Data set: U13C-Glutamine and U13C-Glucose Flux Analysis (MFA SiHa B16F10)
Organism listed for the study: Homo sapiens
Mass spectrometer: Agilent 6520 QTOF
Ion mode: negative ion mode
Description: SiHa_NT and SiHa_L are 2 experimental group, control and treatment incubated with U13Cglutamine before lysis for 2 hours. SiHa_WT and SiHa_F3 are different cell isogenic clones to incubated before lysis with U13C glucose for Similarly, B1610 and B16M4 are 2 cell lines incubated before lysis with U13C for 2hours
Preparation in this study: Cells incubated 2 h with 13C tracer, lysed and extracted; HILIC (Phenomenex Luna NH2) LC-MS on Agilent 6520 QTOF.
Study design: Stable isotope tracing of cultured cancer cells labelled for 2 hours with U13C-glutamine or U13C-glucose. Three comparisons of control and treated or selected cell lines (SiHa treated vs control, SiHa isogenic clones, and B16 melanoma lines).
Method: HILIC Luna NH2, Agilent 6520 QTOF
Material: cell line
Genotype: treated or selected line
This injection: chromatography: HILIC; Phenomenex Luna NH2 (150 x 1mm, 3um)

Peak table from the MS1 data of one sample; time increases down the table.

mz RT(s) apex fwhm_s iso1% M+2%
157.086 423 2.3e3 68 - -
583.511 423 1.4e3 39 - -
824.596 423 1.1e3 42 - -
600.234 424 2.1e3 98 - -
542.524 424 1.8e3 32 - -
540.516 424 1.5e3 41 - -
202.106 424 1.3e3 7 - -
600.532 425 2.2e3 39 51 -
235.180 426 2.4e3 91 - -
582.510 426 2.3e3 35 - -
580.505 426 2.1e3 40 - -
211.077 427 3.7e3 153 - -
699.509 427 2.7e3 64 - -
728.523 427 2.1e3 51 - -
851.625 427 1.3e3 39 - -
792.571 428 2.7e3 88 - -
794.554 428 2.1e3 66 59 -
286.099 428 1.6e3 57 - -
599.231 430 3.3e3 115 - -
807.502 431 2.4e3 20 - -
606.557 431 1.6e3 44 - -
280.026 431 1.4e3 37 - -
141.016 431 1.3e3 57 - -
206.081 431 1.1e3 19 - -
808.512 432 3.9e3 26 - -
366.150 432 2.6e3 40 - -
291.100 432 1.9e3 45 - -
218.022 432 1.3e3 36 - -
809.512 433 3.5e3 23 - -
272.101 433 1.7e3 68 - -
602.544 434 2.3e3 40 - -
239.098 434 1.5e3 6 - -
209.068 434 1.3e3 32 - -
202.049 435 4.7e3 37 - -
604.551 435 2.0e3 43 - -
782.496 435 1.5e3 19 54 -
236.093 435 1.4e3 18 - -
292.891 436 1.4e3 90 - -
202.102 437 1.9e3 10 - -
534.221 438 2.9e3 25 - -
392.137 439 4.2e3 44 - -
354.032 439 2.8e3 37 - -
466.176 439 1.9e3 59 - -
205.118 439 1.7e3 12 - -
399.095 440 1.8e3 31 - -
275.106 440 1.7e3 60 - -
384.124 440 1.3e3 32 - -
360.127 440 1.1e3 47 - -
810.524 441 2.5e3 53 69 -
262.071 441 1.8e3 20 - -
280.023 441 1.6e3 19 - -
193.058 442 4.0e3 63 - -
785.514 442 1.5e3 31 - -
74.024 443 1.4e3 21 - -
173.097 444 2.3e3 29 - -
205.155 444 1.3e3 36 - -
393.140 445 1.1e3 13 - -
940.646 446 3.4e3 43 39 -
784.512 446 2.9e3 28 - -
149.027 446 1.7e3 10 - -
837.545 447 4.2e3 55 - -
624.452 447 1.2e3 20 48 77
345.115 448 1.4e3 7 - -
622.446 448 1.1e3 22 - -
846.600 449 2.6e3 100 - -
838.546 450 1.9e3 56 - -
616.428 451 3.6e3 22 44 108
157.120 451 2.1e3 73 - -
262.069 451 2.1e3 28 - -
599.529 451 1.2e3 9 - -
958.971 451 1.1e3 187 - -
620.438 452 1.3e3 20 - -
174.103 453 4.7e3 21 - -
343.036 453 2.0e3 36 - -
164.062 455 1.6e3 11 - -
276.055 455 1.5e3 23 - -
631.346 455 1.2e3 16 - -
147.064 456 1.2e3 6 - -
965.659 456 1.1e3 55 - -
158.081 458 1.8e3 66 - -
289.056 458 1.7e3 26 - -
788.537 459 1.2e3 13 - -
208.069 461 2.2e3 62 - -
478.163 462 3.3e3 41 - -
182.071 463 3.4e3 55 14 -
275.104 464 1.4e3 34 - -
121.029 466 2.2e3 23 - -
272.005 467 1.2e3 19 - -
886.588 467 1.1e3 51 - -
152.002 468 2.1e3 21 - -
885.586 470 2.4e3 54 - -
772.516 470 1.3e3 55 - -
147.064 471 2.5e3 24 - -
164.067 472 1.7e3 11 - -
746.502 473 1.7e3 46 - -
543.012 474 1.3e3 49 - -
127.007 474 1.1e3 11 - -
286.096 475 1.4e3 8 - -
179.053 476 1.9e3 37 - -
401.944 476 1.4e3 53 - -
